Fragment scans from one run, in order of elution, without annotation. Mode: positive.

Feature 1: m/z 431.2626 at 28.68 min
# Product m/z, RA
143.0143, 10
185.0612, 24
213.0927, 100
214.0957, 11
215.0891, 5
235.0439, 5
262.0676, 16
263.0755, 87
264.0782, 11
265.0714, 8
322.3108, 7
431.2641, 35

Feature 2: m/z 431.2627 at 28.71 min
# Product m/z, RA
128.0267, 5
143.0143, 11
185.0613, 28
213.0927, 100
214.0960, 11
215.0886, 4
235.0439, 6
262.0675, 17
263.0754, 83
264.0785, 11
265.0718, 8
322.3116, 4
431.2639, 36

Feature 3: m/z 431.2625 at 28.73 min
# Product m/z, RA
81.0314, 4
128.0269, 4
143.0140, 13
185.0613, 26
213.0927, 100
214.0961, 10
215.0885, 4
235.0442, 5
262.0675, 16
263.0753, 86
264.0786, 10
265.0719, 8
431.2637, 38

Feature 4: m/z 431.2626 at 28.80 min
# Product m/z, RA
81.0313, 4
143.0141, 8
185.0613, 25
213.0925, 100
214.0958, 11
215.0888, 5
235.0438, 5
262.0679, 15
263.0753, 89
264.0779, 10
265.0714, 7
431.2636, 33

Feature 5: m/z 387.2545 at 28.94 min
# Product m/z, RA
219.0670, 100
220.0699, 8
221.0632, 4
387.2553, 84

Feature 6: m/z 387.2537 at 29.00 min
# Product m/z, RA
219.0667, 100
220.0698, 9
221.0633, 5
387.2550, 69

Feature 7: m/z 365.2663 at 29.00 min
# Product m/z, RA
105.0372, 7
147.0841, 8
207.0294, 27
221.0451, 100
222.0485, 14
365.2679, 6

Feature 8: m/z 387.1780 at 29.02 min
# Product m/z, RA
81.0311, 5
218.0409, 6
219.0488, 26
219.0666, 100
220.0702, 9
221.0625, 4

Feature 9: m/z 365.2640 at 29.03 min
# Product m/z, RA
87.0806, 6
105.0370, 13
147.0841, 16
207.0294, 24
221.0450, 100
222.0485, 13
365.2676, 5

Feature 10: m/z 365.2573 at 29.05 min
# Product m/z, RA
69.0699, 5
87.0806, 10
92.9829, 4
105.0370, 19
147.0841, 25
207.0293, 23
221.0449, 100
222.0484, 12

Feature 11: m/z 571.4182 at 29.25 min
# Product m/z, RA
89.0599, 1
571.4194, 100

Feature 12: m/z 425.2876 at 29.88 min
# Product m/z, RA
116.0528, 1
165.0888, 1
425.2885, 100

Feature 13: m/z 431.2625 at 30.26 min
# Product m/z, RA
199.0736, 21
202.0640, 32
203.0717, 100
204.0749, 8
205.0685, 5
431.2636, 19

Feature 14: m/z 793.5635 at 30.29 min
# Product m/z, RA
282.2223, 1
793.5665, 100

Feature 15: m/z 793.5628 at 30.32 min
# Product m/z, RA
282.2224, 2
793.5667, 100

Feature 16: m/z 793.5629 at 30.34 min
# Product m/z, RA
282.2224, 2
793.5662, 100

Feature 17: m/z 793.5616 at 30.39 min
# Product m/z, RA
282.2224, 1
793.5663, 100

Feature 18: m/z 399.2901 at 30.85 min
# Product m/z, RA
202.0639, 24
203.0716, 100
204.0750, 9
205.0677, 5
399.2914, 45

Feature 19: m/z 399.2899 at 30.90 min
# Product m/z, RA
202.0639, 24
203.0716, 100
204.0749, 9
205.0679, 4
399.2913, 44

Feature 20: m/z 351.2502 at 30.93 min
# Product m/z, RA
71.0855, 5
77.0055, 17
98.9847, 5
109.1015, 4
186.0907, 5
217.1631, 10
224.1071, 23
225.1135, 7
226.1230, 4
263.2052, 7
282.1862, 17
295.1932, 8
296.2015, 100
297.2047, 23
298.2172, 51
299.2203, 7
307.2315, 44
308.2346, 10
349.2572, 22
351.2516, 33

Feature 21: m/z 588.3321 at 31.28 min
# Product m/z, RA
147.0808, 100
148.0843, 11
191.1072, 58
192.1106, 8

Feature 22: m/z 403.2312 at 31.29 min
# Product m/z, RA
101.0712, 5
153.0890, 22
202.0639, 100
203.0670, 8
214.1599, 5
235.0441, 73
236.0471, 7
237.0404, 8
403.2327, 7

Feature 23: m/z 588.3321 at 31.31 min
# Product m/z, RA
147.0809, 100
148.0843, 11
191.1073, 51
192.1108, 7

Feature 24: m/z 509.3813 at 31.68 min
# Product m/z, RA
89.0600, 1
226.2173, 12
227.2203, 2
254.2485, 13
255.2516, 3
479.4577, 1
506.4733, 1
507.4765, 1
509.3825, 100

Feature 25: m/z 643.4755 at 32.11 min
# Product m/z, RA
73.0649, 1
89.0598, 1
117.0914, 1
189.1490, 1
641.4186, 2
641.4607, 1
641.9201, 2
643.4774, 100

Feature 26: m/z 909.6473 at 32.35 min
# Product m/z, RA
117.0913, 1
909.6499, 100

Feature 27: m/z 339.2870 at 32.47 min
# Product m/z, RA
69.0700, 1
81.0702, 1
83.0855, 1
95.0860, 1
97.1009, 1
109.1011, 1
130.1596, 1
184.0758, 1
226.1233, 1
266.1912, 1
282.1866, 1
284.2015, 1
298.2176, 1
310.2541, 2
311.2567, 1
336.2685, 1
337.2729, 1
339.2879, 100

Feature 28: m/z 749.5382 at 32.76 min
# Product m/z, RA
89.0600, 1
749.5406, 100

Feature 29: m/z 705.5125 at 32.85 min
# Product m/z, RA
89.0598, 1
705.5143, 100

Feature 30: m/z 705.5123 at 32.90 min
# Product m/z, RA
89.0600, 1
705.5145, 100

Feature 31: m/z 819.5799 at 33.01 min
# Product m/z, RA
338.2847, 1
819.5822, 100

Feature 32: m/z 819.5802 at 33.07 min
# Product m/z, RA
338.2852, 1
819.5823, 100

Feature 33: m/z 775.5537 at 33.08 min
# Product m/z, RA
338.2854, 1
775.5558, 100

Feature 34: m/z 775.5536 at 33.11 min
# Product m/z, RA
775.5558, 100
775.8768, 3
776.0098, 1

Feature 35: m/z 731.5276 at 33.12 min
# Product m/z, RA
89.0600, 1
731.5297, 100

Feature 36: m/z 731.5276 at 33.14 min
# Product m/z, RA
89.0598, 1
731.5297, 100

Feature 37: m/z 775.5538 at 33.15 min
# Product m/z, RA
775.5563, 100
775.8777, 3

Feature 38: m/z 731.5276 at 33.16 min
# Product m/z, RA
89.0598, 1
731.5295, 100

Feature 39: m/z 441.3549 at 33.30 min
# Product m/z, RA
229.1991, 6
230.2024, 2
231.1958, 1
441.3560, 100

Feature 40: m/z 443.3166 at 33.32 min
# Product m/z, RA
441.3563, 72
443.3176, 100

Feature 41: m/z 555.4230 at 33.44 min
# Product m/z, RA
555.4243, 100
555.6958, 3
555.8101, 1

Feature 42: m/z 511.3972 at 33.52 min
# Product m/z, RA
511.3983, 100
511.6590, 3
511.7690, 1
511.8810, 2

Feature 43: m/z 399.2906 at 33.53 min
# Product m/z, RA
397.3299, 2
399.2915, 100

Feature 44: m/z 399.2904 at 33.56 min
# Product m/z, RA
397.3303, 1
399.2914, 100

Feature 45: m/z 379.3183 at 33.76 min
# Product m/z, RA
85.1013, 1
189.0711, 1
229.1997, 4
231.1175, 11
232.1215, 1
233.1150, 3
263.0883, 1
311.0932, 2
339.1243, 24
340.1272, 3
341.1220, 10
342.1270, 1
377.2879, 1
379.3193, 100

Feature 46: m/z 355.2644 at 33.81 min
# Product m/z, RA
352.3011, 33
353.3044, 59
355.2651, 100

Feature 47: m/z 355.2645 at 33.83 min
# Product m/z, RA
352.3008, 55
353.3042, 93
355.2652, 100

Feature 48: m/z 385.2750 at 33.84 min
# Product m/z, RA
91.0537, 1
95.0864, 1
184.1120, 1
214.1598, 16
215.1611, 1
221.0792, 12
222.0812, 1
233.1148, 2
234.1167, 1
280.2075, 1
281.2106, 1
341.1209, 3
342.1255, 2
343.1176, 1
354.2452, 1
382.3484, 1
382.4418, 2
383.3157, 1
383.3507, 1
385.2757, 100

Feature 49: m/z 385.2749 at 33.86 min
# Product m/z, RA
199.1358, 2
214.1594, 28
215.1631, 4
221.0786, 11
342.1251, 2
354.2421, 1
382.4455, 2
383.3480, 1
385.2756, 100

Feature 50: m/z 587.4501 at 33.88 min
# Product m/z, RA
101.0713, 2
133.0657, 1
251.1627, 3
267.1931, 1
380.4271, 2
411.3094, 2
421.2072, 5
422.2097, 1
454.4638, 1
514.4999, 21
515.5030, 8
516.5074, 2
585.4380, 2
587.4514, 100

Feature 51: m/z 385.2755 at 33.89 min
# Product m/z, RA
199.1359, 5
203.0699, 3
214.1596, 61
215.1621, 9
221.0791, 8
383.4457, 3
385.2760, 100

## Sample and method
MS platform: maXis
Preparation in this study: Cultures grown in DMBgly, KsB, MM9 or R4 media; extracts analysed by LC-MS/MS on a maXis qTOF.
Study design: Paired omics dataset of Pseudomonas, Streptomyces and Nocardia strains grown in different media, with medium controls and blanks. Metabolites were profiled by LC-MS for molecular networking.
Run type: medium control
Medium: DMBgly
Project: Dataset Creation from GNPS Molcular Networking - Pseudomonas, streptomycetes, and Nocardia spp.
Tags: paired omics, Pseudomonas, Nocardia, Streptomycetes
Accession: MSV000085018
